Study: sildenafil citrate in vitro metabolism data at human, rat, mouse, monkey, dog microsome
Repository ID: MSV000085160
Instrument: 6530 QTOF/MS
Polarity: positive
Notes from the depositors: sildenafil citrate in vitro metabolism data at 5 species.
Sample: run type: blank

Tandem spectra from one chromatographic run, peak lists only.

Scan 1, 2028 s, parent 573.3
[271.1] 27
[325.1] 24
[343.1] 296
[344.1] 53
[345.1] 18
[485.2] 34
[501.2] 119
[502.2] 47
[573.3] 999
[573.6] 14

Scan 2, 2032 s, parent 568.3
[100.0] 999
[101.1] 149
[102.1] 108
[123.0] 68
[123.1] 67
[143.1] 59
[197.1] 58
[215.1] 65
[325.1] 264
[568.4] 85

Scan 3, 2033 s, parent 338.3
[100.1] 552
[105.1] 482
[107.1] 999
[114.1] 371
[118.9] 506
[120.9] 310
[122.9] 480
[127.0] 481
[134.9] 457
[139.0] 415

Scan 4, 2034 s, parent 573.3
[102.1] 23
[253.1] 26
[271.1] 37
[325.1] 35
[343.1] 339
[344.1] 58
[485.2] 26
[501.2] 136
[502.2] 28
[573.3] 999

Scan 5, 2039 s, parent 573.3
[102.1] 23
[253.1] 38
[271.1] 28
[325.1] 17
[343.1] 316
[344.1] 72
[501.2] 136
[502.2] 33
[573.3] 999
[573.5] 16

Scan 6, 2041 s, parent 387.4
[102.1] 230
[146.1] 999
[146.3] 21
[147.1] 106
[240.3] 142
[241.3] 27
[242.3] 22
[298.3] 235
[299.3] 77

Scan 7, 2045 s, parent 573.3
[102.1] 25
[184.1] 26
[253.1] 21
[271.1] 44
[343.1] 348
[344.1] 53
[485.2] 23
[501.2] 121
[502.2] 33
[573.3] 999

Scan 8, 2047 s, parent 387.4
[100.1] 23
[102.1] 177
[146.1] 999
[146.3] 23
[147.1] 95
[148.1] 22
[240.3] 80
[242.3] 26
[298.3] 306
[299.3] 65

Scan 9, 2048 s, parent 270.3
[101.0] 152
[102.1] 999
[103.0] 198
[103.1] 170
[109.0] 500
[111.0] 256
[141.0] 180
[172.1] 215
[185.1] 159
[219.1] 179

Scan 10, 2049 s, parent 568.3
[100.0] 999
[101.1] 143
[102.1] 230
[128.1] 91
[211.1] 76
[246.9] 65
[307.1] 65
[315.3] 82
[325.1] 312
[419.1] 73

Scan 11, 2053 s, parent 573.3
[184.1] 24
[253.1] 22
[271.1] 43
[325.1] 25
[343.1] 305
[344.1] 53
[485.2] 22
[501.2] 130
[502.2] 35
[573.3] 999

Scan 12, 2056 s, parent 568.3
[100.0] 999
[101.1] 113
[102.1] 69
[113.0] 45
[123.0] 115
[143.1] 101
[218.9] 45
[238.8] 54
[270.3] 110
[325.1] 68

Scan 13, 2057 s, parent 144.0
[101.0] 353
[104.0] 407
[104.0] 119
[105.9] 999
[113.6] 228
[114.4] 89
[115.1] 347
[126.0] 226
[130.7] 84

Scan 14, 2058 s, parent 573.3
[253.1] 21
[271.1] 68
[325.1] 26
[343.1] 326
[344.1] 59
[345.1] 19
[485.2] 34
[501.2] 135
[502.2] 42
[573.3] 999

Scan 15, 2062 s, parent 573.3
[102.1] 16
[271.1] 29
[325.1] 16
[343.1] 298
[344.1] 52
[485.2] 16
[501.2] 122
[502.2] 43
[573.3] 999
[573.5] 16

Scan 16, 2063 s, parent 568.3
[100.0] 999
[101.0] 96
[115.0] 54
[143.1] 82
[165.0] 45
[167.1] 43
[215.1] 47
[270.3] 71
[325.1] 178
[326.1] 53

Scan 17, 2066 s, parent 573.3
[102.1] 21
[253.1] 18
[271.1] 32
[325.1] 26
[343.1] 290
[344.1] 67
[485.2] 20
[501.2] 174
[502.2] 37
[573.3] 999

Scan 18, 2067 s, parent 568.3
[100.0] 999
[101.1] 120
[171.1] 68
[225.0] 52
[250.9] 53
[270.3] 88
[303.1] 51
[325.1] 148
[339.1] 48
[568.4] 83

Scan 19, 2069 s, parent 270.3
[100.1] 308
[101.0] 686
[102.1] 999
[109.0] 832
[111.0] 359
[116.0] 246
[126.9] 378
[128.9] 284
[129.0] 399
[144.1] 316

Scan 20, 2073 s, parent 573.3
[102.1] 14
[253.1] 20
[271.1] 50
[325.1] 17
[343.1] 333
[344.1] 53
[501.2] 155
[502.2] 17
[573.3] 999
[573.5] 16

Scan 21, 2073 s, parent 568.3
[100.0] 999
[101.0] 86
[102.1] 87
[137.1] 67
[158.9] 55
[172.9] 77
[179.0] 70
[227.0] 58
[250.9] 80
[568.4] 552

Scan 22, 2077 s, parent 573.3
[253.1] 23
[271.1] 32
[325.1] 45
[343.1] 329
[344.1] 47
[485.2] 18
[501.2] 139
[502.2] 23
[573.3] 999
[573.5] 17

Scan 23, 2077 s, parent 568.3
[100.0] 525
[101.1] 93
[149.1] 33
[157.0] 49
[171.0] 33
[198.9] 33
[250.9] 33
[287.1] 38
[325.1] 65
[568.4] 999

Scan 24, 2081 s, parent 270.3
[102.1] 999
[103.9] 200
[107.0] 222
[109.0] 742
[110.0] 479
[116.9] 297
[118.0] 280
[130.0] 191
[145.9] 216
[212.2] 225

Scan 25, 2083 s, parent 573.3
[253.1] 20
[271.1] 64
[325.1] 38
[343.1] 247
[344.1] 51
[345.1] 24
[485.2] 22
[501.2] 141
[502.2] 49
[573.3] 999

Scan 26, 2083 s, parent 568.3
[100.0] 748
[101.1] 135
[102.1] 89
[211.1] 61
[212.9] 56
[248.9] 103
[270.3] 90
[311.3] 61
[325.1] 95
[568.4] 999

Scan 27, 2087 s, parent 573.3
[102.1] 21
[271.1] 18
[272.1] 23
[325.1] 35
[343.1] 252
[344.1] 51
[485.2] 18
[501.2] 119
[502.2] 49
[573.3] 999

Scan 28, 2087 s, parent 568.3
[100.0] 999
[101.1] 119
[119.1] 57
[129.0] 59
[168.0] 81
[197.1] 69
[216.9] 90
[238.8] 55
[325.1] 97
[568.4] 556

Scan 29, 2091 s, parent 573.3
[271.1] 42
[325.1] 24
[343.1] 309
[344.1] 49
[345.1] 16
[485.2] 19
[501.2] 118
[502.2] 27
[573.3] 999
[573.5] 16

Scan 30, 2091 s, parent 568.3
[100.0] 999
[101.0] 133
[102.1] 76
[117.1] 56
[119.1] 81
[221.1] 82
[270.3] 57
[292.8] 64
[305.1] 52
[568.4] 237
